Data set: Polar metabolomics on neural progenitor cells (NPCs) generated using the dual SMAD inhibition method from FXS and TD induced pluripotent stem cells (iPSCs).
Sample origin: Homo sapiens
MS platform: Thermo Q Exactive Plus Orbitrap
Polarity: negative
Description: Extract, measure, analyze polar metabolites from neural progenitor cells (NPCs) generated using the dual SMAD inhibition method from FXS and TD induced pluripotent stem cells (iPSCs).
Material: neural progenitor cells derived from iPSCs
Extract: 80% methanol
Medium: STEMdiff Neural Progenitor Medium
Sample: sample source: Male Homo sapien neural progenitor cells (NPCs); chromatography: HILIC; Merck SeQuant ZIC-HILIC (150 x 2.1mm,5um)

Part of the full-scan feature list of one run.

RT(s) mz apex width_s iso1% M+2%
586 203.067 1.6e5 14 - -
586 552.803 1.2e5 16 - -
587 454.839 2.0e5 17 - -
587 182.963 1.4e5 16 - -
587 185.154 1.2e5 27 - -
588 236.902 7.4e5 34 - -
588 122.975 4.0e5 9 - -
588 117.020 3.6e5 6 - -
588 170.996 3.1e5 40 - -
588 213.078 1.7e5 6 - -
588 149.082 1.3e5 6 - -
589 394.846 2.1e5 29 - -
590 80.964 7.0e5 36 - -
590 289.033 6.7e5 10 8 -
590 174.040 2.8e5 39 - -
590 387.010 1.8e5 10 - -
590 154.086 1.3e5 11 - -
591 535.038 5.0e5 9 19 5
591 312.978 2.7e5 11 - -
591 88.003 1.4e5 9 - -
591 105.018 1.4e5 23 - -
591 391.967 2.3e5 7 - -
591 293.990 1.9e5 9 - -
593 196.012 6.9e5 10 - -
593 723.912 3.8e5 16 - -
594 117.019 5.1e5 4 - -
594 328.937 2.6e5 13 - -
594 215.057 1.6e5 16 - -
594 121.003 1.4e5 10 - -
594 423.023 2.0e5 10 - -
594 615.048 1.2e5 11 - -
596 152.985 3.4e5 13 - -
596 96.972 1.8e5 9 - -
596 516.973 1.5e5 9 42 -
596 546.504 1.4e5 10 42 -
597 545.969 5.3e5 13 26 -
597 74.992 2.3e5 36 - -
597 264.474 2.3e5 13 - -
597 603.966 1.3e5 14 - -
597 645.922 1.3e5 16 - -
